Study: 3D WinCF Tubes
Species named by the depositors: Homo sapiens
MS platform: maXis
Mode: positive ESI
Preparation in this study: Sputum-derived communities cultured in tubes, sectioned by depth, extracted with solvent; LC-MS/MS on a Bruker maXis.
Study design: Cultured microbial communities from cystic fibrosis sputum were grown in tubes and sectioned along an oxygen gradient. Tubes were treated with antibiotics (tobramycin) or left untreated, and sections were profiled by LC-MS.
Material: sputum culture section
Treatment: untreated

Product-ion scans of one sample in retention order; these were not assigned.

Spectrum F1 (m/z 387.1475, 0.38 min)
101.1310:71 120.9631:61 137.0469:55 138.0579:69 142.9489:93 164.9288:107 185.1291:65 191.0395:63 205.0682:999 206.0511:42 206.0712:166 232.9542:63 236.9275:69 242.1485:68

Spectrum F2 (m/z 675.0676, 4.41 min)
53.9480:35 118.1578:29 167.1237:32 193.1663:31 195.0912:23 232.1202:22 285.0829:999 285.1392:25 285.1855:24 286.0875:260 287.0888:35 316.0897:23 326.1227:29 336.0019:23 347.1149:28 349.0288:443 349.0746:27 350.0317:72 351.0218:81 379.0661:22 408.2036:31 417.0386:26 419.0668:22 458.1543:24 507.7481:25 517.0627:24 520.9122:22 588.3235:22

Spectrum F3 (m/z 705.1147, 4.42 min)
106.0655:56 145.1467:67 164.0897:64 176.0626:62 181.0644:70 234.0567:92 241.1037:108 244.8935:56 265.0331:55 281.0680:68 285.0828:184 285.1318:69 286.0885:150 354.1802:65 361.0936:63 379.0756:999 379.2403:63 380.0815:198 381.0693:179 382.0885:80 404.2330:56 406.9835:59 420.1060:60 484.2062:77 485.0289:69 557.0854:57 614.0773:62 662.7800:69

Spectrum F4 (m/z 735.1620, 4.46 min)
116.0413:50 186.8126:45 217.0367:52 237.8433:48 245.1771:50 267.0763:47 284.0692:52 285.0851:143 299.0370:50 306.9539:45 317.3213:43 332.0827:74 334.1248:50 345.9832:53 370.0565:48 378.1208:43 379.0766:999 379.1441:47 380.0765:364 380.2170:44 381.0741:85 400.0957:49 424.9316:45 446.9224:48 457.1301:47 495.1558:48 503.1679:43 524.6263:51

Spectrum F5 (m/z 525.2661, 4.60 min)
91.0519:134 102.0948:134 115.0411:132 118.0844:112 123.1140:116 136.0760:999 137.0761:120 163.0728:132 171.1485:108 200.1454:138 201.1265:134 204.8025:116 235.1421:342 253.0108:116 255.1751:118 263.1411:305 263.1853:120 267.2742:110 288.1273:110 296.8235:132 299.1371:195 315.2140:106 348.2019:110 357.9088:106 363.2274:112 395.4803:132 468.1652:283 473.0729:120

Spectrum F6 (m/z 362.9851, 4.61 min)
114.0369:363 118.1017:290 132.1064:307 150.9345:368 159.0690:290 166.1589:435 170.0818:380 201.0588:324 202.1052:486 207.1059:357 208.1129:363 217.0863:352 217.1244:396 220.1136:307 222.1266:301 229.0715:340 232.9236:296 238.1466:631 248.1397:346 256.8768:352 261.1511:307 265.1769:447 276.1778:497 284.6857:335 297.8656:363 307.2183:999 318.1289:363 338.2029:301

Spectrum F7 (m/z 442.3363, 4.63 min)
83.9517:112 104.0565:117 117.1208:99 135.1211:103 144.0792:93 150.9687:108 157.0695:91 169.0722:213 171.0902:999 172.0924:387 173.0718:147 189.0251:112 198.9054:99 199.0344:85 199.0844:554 202.1059:88 203.1841:87 211.0830:114 214.0973:85 220.8810:100 228.0765:290 229.0768:238 230.0951:99 240.0838:164 341.1191:87 369.0662:96 374.1321:88 397.0749:106

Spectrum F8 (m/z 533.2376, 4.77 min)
82.9475:116 85.9139:67 112.0840:89 136.0750:118 137.0786:247 196.9061:82 221.1296:66 241.7868:71 259.1090:68 265.1953:93 296.1666:72 337.0856:72 342.1778:78 347.9940:82 350.1481:67 350.8143:74 360.2561:77 366.6723:78 379.2525:89 398.0783:85 418.0508:75 433.2454:77 442.0451:66 456.1404:78 468.1501:81 473.0000:85 507.2295:79 533.2363:999

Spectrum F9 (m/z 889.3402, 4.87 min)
86.9469:113 171.0936:222 195.0414:120 199.0866:999 200.0881:354 228.0745:537 230.0263:157 230.0947:377 231.0945:142 242.0927:119 275.2101:144 426.1578:620 427.1545:196 428.1703:997 429.1708:212 430.1906:272 443.0023:124 444.1719:354 445.1765:115 446.1875:130 467.0306:120 468.1649:161 548.3417:113 578.6961:126 700.6455:113 730.5456:128 769.5724:122 776.8579:120

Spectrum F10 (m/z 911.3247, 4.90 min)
145.0486:113 169.0929:93 232.1263:106 338.8100:104 341.9972:128 381.1396:104 382.1299:108 401.0580:93 419.0710:113 429.9492:124 466.1502:468 467.1531:212 468.1615:999 468.2620:143 469.1627:535 469.2415:308 484.1582:115 485.1589:163 501.2027:104 547.2248:93 549.9999:100 563.2159:100 574.9337:93 635.2972:111 667.0964:121 733.7349:126 739.4701:108 754.8911:106

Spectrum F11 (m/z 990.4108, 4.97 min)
160.0784:38 229.0925:37 252.9918:38 263.1320:45 274.3434:34 330.0382:36 362.2110:43 381.1320:46 466.1414:36 488.1381:37 497.1301:36 497.2654:40 511.0910:39 521.2527:35 524.9036:60 525.2804:75 526.2781:109 543.2284:34 545.1065:44 545.1483:32 546.1002:56 547.2538:999 548.2548:282 548.5464:37 549.2573:104 549.3122:46 587.0468:40 717.1108:33

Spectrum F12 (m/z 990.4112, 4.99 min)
157.0845:41 229.1588:46 275.1079:58 305.6768:47 361.9746:44 423.9238:44 430.1886:47 444.1705:47 463.9726:63 466.1461:41 476.8205:50 485.9666:46 522.5972:45 525.2767:134 526.2743:67 527.2891:44 547.2508:999 547.3431:60 547.3785:87 547.4949:42 548.2575:383 549.2549:225 551.1276:49 597.2732:45 606.0011:43 774.0016:42 791.2244:54 817.0473:44

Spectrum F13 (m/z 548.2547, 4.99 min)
136.0772:205 138.0882:166 172.0918:213 200.0876:209 228.1158:230 238.1313:188 245.1396:159 262.0482:195 275.1706:209 276.2202:188 286.0627:213 286.9308:191 291.2334:163 306.1740:223 318.0769:184 339.2567:230 367.0908:188 383.2112:188 412.2140:156 415.0279:174 433.1292:156 451.0806:156 461.1295:223 472.1223:188 478.2193:156 519.2624:159 542.8580:163 548.2531:999

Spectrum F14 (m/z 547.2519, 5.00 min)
123.1139:56 136.0712:189 171.1151:56 184.1374:69 191.1821:76 217.0656:57 235.1465:113 263.1367:70 264.1438:53 265.2143:60 284.1826:52 291.2025:50 300.1530:67 312.1296:53 329.1501:64 335.1788:58 375.2016:49 376.2690:57 383.1900:61 391.9103:56 402.1772:58 412.1893:53 423.2074:56 425.2464:62 429.3474:53 519.2493:61 544.8416:57 547.2502:999

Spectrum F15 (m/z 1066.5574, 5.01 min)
184.7881:67 235.1648:81 263.1367:75 327.1347:70 348.8653:89 362.2106:164 363.2082:98 382.1375:71 415.2907:79 423.0602:74 426.2039:137 476.0129:75 497.2756:152 498.1673:77 500.1616:70 519.7013:72 522.2559:81 525.2691:999 525.3678:98 526.2737:697 527.2823:108 528.2697:99 542.2971:115 547.2540:300 548.2458:112 585.0444:75 588.6368:83 1054.6407:71

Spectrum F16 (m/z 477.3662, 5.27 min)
46.0743:112 107.0629:133 120.0801:91 128.9562:93 133.0585:143 137.0761:93 185.1748:158 186.0550:99 199.0848:145 216.1295:116 219.9572:97 223.0578:114 228.1186:105 229.1255:143 249.1238:93 250.1768:999 251.1688:124 251.1889:101 266.1443:133 272.1548:126 277.1428:110 328.1124:114 328.9484:93 329.0205:103 331.1441:122 357.1973:131 359.2224:116 363.0341:101

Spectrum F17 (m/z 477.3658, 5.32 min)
106.0656:123 158.0522:111 160.1892:137 171.0893:93 174.0480:89 179.0613:93 184.0702:137 184.1376:117 195.9921:83 211.0831:117 221.1353:83 229.0617:87 231.1220:77 241.0607:117 250.1754:999 251.1836:137 252.1862:93 253.1911:89 284.8938:103 296.1664:95 314.7695:81 323.2373:81 331.2022:123 353.1898:91 357.2023:77 361.1279:97 365.9643:83 385.1243:91

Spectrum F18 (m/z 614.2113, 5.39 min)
177.0452:84 202.1030:225 241.0266:107 250.1698:90 284.7191:130 297.1454:151 365.1279:122 400.9863:105 419.1564:86 446.1078:84 469.3315:93 482.8904:80 486.2994:112 492.2355:80 504.1754:86 509.0346:80 517.2662:80 518.6824:111 522.9241:80 526.0289:107 531.2944:80 556.2532:999 556.3250:111 556.7946:86 557.2542:364 558.3530:107 572.2199:235 590.2322:88

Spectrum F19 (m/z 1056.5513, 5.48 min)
159.0911:204 263.1367:180 285.0375:125 286.1567:130 322.1544:139 350.1502:331 385.2191:354 410.2342:164 411.2167:164 425.2423:132 449.2243:266 449.2791:136 503.2534:148 509.2727:130 510.2820:136 514.1467:134 521.6654:120 531.3537:187 548.2868:999 548.3706:153 549.2864:511 549.3600:125 570.2631:303 591.3167:127 828.2043:130 842.2682:123 904.3171:153 979.6270:125

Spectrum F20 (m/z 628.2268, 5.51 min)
115.0859:127 150.0614:105 203.1388:127 275.2133:134 282.0588:134 287.1597:105 341.9826:107 342.1664:118 346.1308:123 362.2128:99 363.0077:88 406.2101:112 409.1695:107 428.2527:92 457.1891:164 480.2645:123 495.0049:96 531.3037:92 534.6263:101 542.2605:110 547.2900:125 570.2667:999 570.3371:138 571.2699:357 571.3756:92 586.2228:166 592.2746:103 605.2476:112

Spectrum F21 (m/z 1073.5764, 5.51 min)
172.1439:83 244.2971:94 346.2159:88 350.1515:111 362.2151:118 363.2009:94 385.2240:173 449.2143:175 504.4435:107 509.2725:325 511.3022:88 520.2946:135 531.2599:293 532.2675:161 548.2862:999 549.2921:548 550.2868:163 551.0681:96 551.3071:86 564.0514:92 570.2689:565 578.7438:86 692.1836:98 842.9902:85 931.0548:101 1016.2121:122 1070.5370:124 1071.1420:113

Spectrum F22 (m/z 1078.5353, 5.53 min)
263.1400:44 362.1990:83 404.1931:46 410.2142:62 449.2161:67 481.2856:40 482.2834:48 509.2713:58 509.2997:53 510.2906:44 518.8182:49 518.9676:50 522.2924:57 528.8869:48 531.0561:43 531.2530:416 532.2569:152 532.3533:52 533.2679:77 548.2837:310 549.2883:193 550.2924:113 550.3588:50 570.2676:999 570.3340:65 571.2701:539 572.2803:94 719.3586:40

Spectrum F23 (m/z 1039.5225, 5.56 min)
219.1588:37 275.1208:42 311.1347:47 312.1576:36 338.8281:36 346.2073:40 372.0546:44 399.8007:37 410.2106:79 411.2172:36 429.2897:40 465.3690:49 481.2820:44 483.2868:44 509.2227:40 509.2773:196 510.2758:64 511.2828:65 515.3373:36 518.2385:42 530.1020:47 531.2570:999 532.1833:57 532.2624:365 532.3369:47 533.2662:40 547.0059:41 705.1509:37

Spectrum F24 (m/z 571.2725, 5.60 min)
129.1369:84 159.0915:96 159.8597:87 171.1464:118 192.0846:96 199.1494:103 259.1631:91 264.1439:87 277.1658:107 288.1070:84 288.1543:102 323.1478:113 350.1923:91 386.0766:87 406.2060:91 435.1892:93 441.8523:82 443.1946:105 499.1932:143 500.1886:82 511.0056:84 526.2859:102 542.2630:160 543.2846:107 547.2202:91 556.3398:82 568.3153:89 571.2716:999

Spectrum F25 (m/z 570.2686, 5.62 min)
88.8704:39 91.0538:39 130.0671:33 159.0922:55 187.0815:31 188.0916:40 201.1434:33 258.1656:37 260.1689:43 276.7589:35 289.1472:34 291.1383:33 315.2140:31 324.1564:39 325.1593:32 340.1920:37 342.2216:35 352.1556:59 387.2298:69 409.1924:36 410.1555:36 435.1787:32 542.2760:35 543.3257:37 550.2797:65 567.7305:37 567.7778:34 570.2707:999

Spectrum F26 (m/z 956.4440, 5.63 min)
105.0692:170 200.1269:95 205.0871:111 262.0127:170 267.0532:79 361.2411:116 387.1815:100 405.2050:97 408.9391:111 409.1635:804 409.2106:204 410.1653:417 410.2265:116 442.2578:82 509.2770:113 512.2466:129 531.2564:147 549.2919:88 570.2667:999 570.3433:152 571.2736:428 572.2708:152 664.2090:97 758.2540:88 791.0508:131 826.1010:100 892.2707:95 918.5170:91

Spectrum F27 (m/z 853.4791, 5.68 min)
135.0056:93 143.1158:98 201.0813:89 292.2247:95 353.2307:86 358.1984:78 374.0630:75 409.1628:999 410.1617:418 413.4659:87 427.1632:120 441.1505:80 468.3158:116 484.8802:95 489.9712:93 549.7015:78 570.2435:82 604.2355:93 610.2657:105 680.1391:91 684.1631:98 685.9217:91 714.2123:95 723.4808:84 779.9524:84 806.2581:82 807.9771:91 808.8906:103

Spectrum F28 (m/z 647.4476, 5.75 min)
131.0686:137 137.0923:139 141.0683:98 166.9206:100 176.0756:134 217.1094:96 245.0863:139 259.1692:98 264.2697:130 284.6921:112 284.8967:164 286.8798:93 298.1603:132 317.2108:118 322.1441:121 323.2225:109 329.1752:105 333.2126:132 335.2195:999 336.2231:332 339.1830:182 375.2284:109 494.2261:162 507.1924:109 510.0842:125 549.2723:96 582.2443:96 584.2847:118

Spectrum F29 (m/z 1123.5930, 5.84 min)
272.1748:102 286.1569:130 350.1532:177 376.2318:177 378.3431:97 399.2412:218 400.2529:119 401.2455:117 422.8646:99 449.2238:104 450.2221:89 464.2361:114 517.2804:100 534.3119:204 534.3785:92 535.3166:99 545.2777:95 545.3250:94 546.2676:89 562.1743:99 562.3010:999 562.4478:99 563.3016:283 565.1476:99 584.2855:129 586.3105:94 599.2426:90 750.1639:89

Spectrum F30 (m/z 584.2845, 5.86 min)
137.0808:79 143.0944:65 159.0966:62 180.8907:62 184.0755:61 186.1730:55 187.1739:73 188.0943:56 188.1352:86 191.0915:66 215.1662:58 236.0193:65 236.1507:56 238.1252:59 263.1369:56 268.1524:66 274.1821:56 286.1500:58 300.1653:84 322.1540:84 384.8473:63 397.3008:56 437.7959:56 443.1947:65 526.2502:77 527.2478:66 556.3124:77 584.2841:999

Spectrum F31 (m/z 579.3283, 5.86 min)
86.0957:170 130.0643:216 136.0750:640 159.0918:916 185.1649:491 187.0874:331 191.0821:313 213.1590:590 214.1626:232 255.1520:186 258.1607:618 259.1651:180 264.1343:152 272.1753:762 286.1552:999 287.1583:200 300.1711:494 322.1553:834 350.1487:891 351.1494:288 376.2225:195 399.2352:431 449.2210:214 449.2523:158 463.2370:228 518.2861:148 534.3188:232 562.2964:201

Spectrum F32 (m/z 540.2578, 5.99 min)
120.0815:147 135.0796:130 136.0827:229 159.0891:154 160.0936:112 161.0988:121 163.1262:134 213.1532:197 233.1301:115 233.1620:119 244.1478:123 251.1960:141 261.1620:112 262.1665:123 263.1371:141 283.1490:151 284.1897:132 292.1943:121 306.9189:156 373.2217:186 424.2186:117 425.2183:147 433.2038:125 437.1929:283 438.1843:227 454.3502:117 513.3002:115 540.2578:999

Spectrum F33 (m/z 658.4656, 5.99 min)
119.0889:109 120.1020:94 140.0692:87 184.1862:101 188.9296:88 192.9759:82 226.2611:111 242.2768:109 243.2912:104 244.2631:999 245.2630:158 246.2676:94 247.1387:87 273.1792:92 295.1717:85 376.9330:80 414.3357:92 421.1248:102 438.2152:94 484.4867:101 540.2554:345 541.2762:94 555.8620:97 560.7846:90 587.8324:88 602.6879:88 609.2598:125 611.2339:104

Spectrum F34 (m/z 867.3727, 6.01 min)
72.9689:45 152.1215:50 184.0703:52 213.1243:49 222.1387:46 278.9428:46 289.1340:48 324.9374:44 355.9750:48 357.1875:41 413.9111:49 415.1960:49 437.1899:202 438.1942:92 453.1664:999 454.1704:463 455.1746:123 456.1755:60 471.1469:44 494.8727:45 523.0156:42 540.2608:70 565.8663:41 565.9656:45 712.8113:41 726.8273:42 761.9980:41 809.7115:44

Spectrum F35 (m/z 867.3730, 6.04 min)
173.1184:28 183.1437:25 204.0893:28 220.9581:32 274.9103:30 281.1228:32 295.0899:26 301.0238:24 333.1989:27 343.1198:24 369.1927:27 400.8834:29 437.1888:71 437.2227:34 438.2016:30 453.1682:999 453.2355:51 454.1716:197 455.1725:160 455.2390:35 455.2738:34 456.1701:25 496.9800:32 541.2501:24 681.1515:28 709.0640:25 750.9865:25 841.2259:27

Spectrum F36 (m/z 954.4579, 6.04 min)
119.0847:35 135.0751:26 136.0866:34 288.9178:26 331.9445:34 344.4099:29 358.3005:28 401.2457:36 415.2075:143 416.2169:66 417.2166:31 437.1923:999 437.2719:46 438.1950:303 438.3081:36 438.4049:29 439.1954:59 453.1733:29 520.6998:33 535.9101:31 540.2564:148 541.2633:97 542.2733:25 565.1526:33 769.2203:28 905.3413:26 922.0096:26 952.9407:26

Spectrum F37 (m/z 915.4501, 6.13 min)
119.0837:127 136.0796:29 184.0676:27 189.1647:33 200.9547:32 263.0952:33 279.2449:34 281.1360:53 315.2036:33 359.0683:28 415.2086:61 416.2142:50 432.2416:27 435.4576:29 437.1935:999 437.2870:32 438.1286:36 438.1982:219 439.2009:116 493.2067:28 499.1646:182 500.1709:32 501.1669:28 501.2437:72 502.2504:52 503.2493:27 507.3098:28 836.1133:27

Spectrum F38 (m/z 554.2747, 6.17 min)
119.0815:75 120.0847:73 121.0626:99 136.0813:153 140.0729:114 141.1441:84 160.1012:66 171.1570:103 177.0904:75 202.1061:79 243.1456:100 262.9276:79 277.1727:65 283.1657:89 286.1537:76 311.1370:79 327.8573:83 335.1612:70 367.1520:80 389.1729:66 423.3186:77 437.1952:286 477.1638:77 511.1365:81 519.2809:87 535.3028:72 551.7783:66 554.2721:999

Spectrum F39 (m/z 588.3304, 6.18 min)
127.0865:196 152.9612:124 159.0906:999 160.0940:192 167.1034:138 169.0724:131 171.1514:133 178.1222:179 186.1245:160 187.0805:135 213.1410:138 214.0975:242 241.1320:204 258.1606:609 283.1285:179 286.1554:918 287.1558:199 345.1710:368 346.1730:163 373.1702:376 373.7213:119 374.1737:325 385.2273:329 386.2235:225 437.1949:145 472.2278:262 505.0067:119 526.2794:150

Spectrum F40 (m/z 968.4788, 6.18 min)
119.0847:79 133.0633:53 216.9225:51 220.0784:56 265.1629:88 330.1939:63 400.8435:51 415.2156:75 430.4899:53 432.2405:73 435.0845:79 437.1935:999 437.2660:49 438.1972:373 438.2707:91 455.1941:56 501.2612:65 501.8400:60 532.2211:65 533.2856:61 553.8160:64 554.2741:377 555.2783:99 556.2866:81 748.1564:50 843.2393:50 879.1084:69 882.4535:49

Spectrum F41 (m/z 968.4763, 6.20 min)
97.9734:65 119.0868:70 120.0955:80 183.0710:82 273.2416:64 281.1437:70 282.1525:102 288.9277:80 298.0407:72 358.9327:70 415.2153:153 416.2152:107 417.2224:62 437.1949:999 438.1968:255 442.2120:64 554.2720:703 555.2771:321 555.4637:101 556.2828:113 593.2913:115 594.2941:66 615.2657:70 726.9771:84 780.9470:85 851.6356:68 909.5206:66 921.9729:80

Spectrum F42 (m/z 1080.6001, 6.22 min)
159.0929:49 219.1708:23 258.1560:38 286.1529:25 316.1711:25 346.2214:78 347.2099:27 379.8834:24 385.2245:71 385.2646:27 433.2270:48 462.2185:23 482.1309:23 504.2956:110 506.3052:22 530.7449:24 531.2441:25 532.2930:999 532.3777:34 533.2931:451 534.2943:62 536.5862:24 541.3258:22 547.2947:28 549.3216:71 554.2758:367 555.2727:86 777.1459:24

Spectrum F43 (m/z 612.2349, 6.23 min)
84.0774:88 122.0246:83 135.1165:72 137.1297:83 153.0643:93 184.0755:68 198.1387:92 202.0442:64 209.1323:71 240.1417:73 242.0740:75 253.7829:64 299.1673:75 318.1076:63 335.2155:69 337.2859:65 344.1218:76 355.1537:65 371.2003:87 443.1821:87 553.9652:85 554.2723:999 555.2762:262 556.2828:100 565.2512:65 571.2410:93 577.2718:140 577.3817:63

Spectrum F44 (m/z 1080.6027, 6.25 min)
159.0910:41 177.0533:32 234.0811:27 334.1562:33 346.2141:41 385.2187:40 386.2327:59 388.1998:32 403.2321:26 433.2232:73 434.2253:28 440.2160:27 487.2623:37 502.0935:26 504.2962:132 505.2980:50 527.9323:26 532.2911:999 533.2948:410 533.4101:28 534.2978:69 545.1603:28 549.3343:57 551.2690:27 551.7732:54 554.2736:454 554.3596:26 555.2842:59

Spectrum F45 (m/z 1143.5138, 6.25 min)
301.2064:60 483.2710:63 517.8455:73 540.3459:64 541.3029:84 552.5486:75 553.1095:69 554.2734:999 554.3761:59 555.2790:411 556.2888:92 558.2877:64 571.2602:105 573.1194:61 576.2586:124 578.3185:70 602.2243:70 611.1749:60 612.2380:602 612.6403:71 613.2371:146 614.2371:198 615.2414:129 624.3024:73 625.3260:96 735.9610:76 813.1993:71 1046.7678:63

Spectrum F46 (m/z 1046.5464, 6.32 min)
123.1073:70 188.8748:52 335.1645:52 360.2330:51 366.9650:53 385.2109:104 386.2239:77 405.7414:61 413.3285:66 446.7044:52 457.2212:51 473.2242:56 494.2868:116 507.1841:50 514.3003:74 515.2617:395 516.2662:184 517.3252:60 532.2904:222 533.2946:224 534.0886:52 534.2983:52 554.2755:999 554.3745:66 554.7546:52 555.2761:499 572.2438:55 631.1254:52

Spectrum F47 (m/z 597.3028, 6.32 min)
109.0238:99 125.0938:104 133.0953:97 145.0988:129 148.1535:164 173.0188:169 173.0397:94 184.0701:97 203.1217:104 249.2714:104 263.2433:157 264.2635:134 266.2190:119 274.1557:97 283.0178:109 288.9174:139 305.9096:134 337.2731:999 338.2758:147 357.0481:104 408.9873:129 481.2277:134 481.2844:104 485.2787:102 486.3039:124 515.2643:209 570.2056:169 595.2827:112

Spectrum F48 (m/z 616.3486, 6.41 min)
79.0509:140 136.0764:340 139.0779:146 168.0819:196 184.1100:700 184.9774:120 185.1103:112 198.1281:999 199.1322:210 210.1245:316 211.1299:198 227.1603:148 235.1425:116 248.1583:128 282.1321:126 303.3143:126 304.1687:142 309.2071:116 317.1084:140 317.1898:222 326.2355:196 332.1588:282 337.1902:346 340.2040:124 381.2055:132 390.2239:126 397.2332:142 453.2838:146

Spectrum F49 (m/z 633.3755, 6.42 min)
130.0647:219 136.0741:206 140.0670:313 144.0853:119 184.1108:357 185.1169:177 186.1296:171 198.1279:999 199.1323:206 208.1300:243 210.1306:122 211.1309:124 227.1528:268 234.1782:133 263.1422:119 267.1440:126 307.2042:145 326.2216:308 332.1578:201 337.1853:185 338.1954:166 390.2151:192 399.2167:121 453.2876:383 454.2918:143 515.2561:119 588.3624:217 616.3569:234

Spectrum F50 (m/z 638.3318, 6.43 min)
146.9823:73 156.1093:55 197.1096:56 198.1389:70 199.1352:56 205.1127:77 210.1252:57 214.1090:62 227.1559:80 317.2076:63 337.2409:56 337.2721:75 339.2126:83 356.2372:67 357.0669:65 357.2097:57 379.1320:68 413.2760:67 447.7175:69 448.2645:57 484.2511:63 504.3006:63 535.2102:58 543.3395:58 550.2750:59 590.1816:72 635.7784:59 638.3307:999

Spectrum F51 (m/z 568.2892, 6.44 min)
81.0698:112 98.9814:116 107.9038:104 133.8624:132 146.9967:98 175.0854:96 176.0626:122 184.0701:130 187.1712:96 191.1245:90 223.1559:122 229.1527:122 231.1098:148 274.1755:114 292.1057:90 296.0465:92 300.1718:110 308.1703:126 310.2992:96 369.8381:128 461.1976:110 467.2023:128 470.1244:96 473.1983:96 486.3083:106 503.2030:92 565.2559:126 568.2876:999
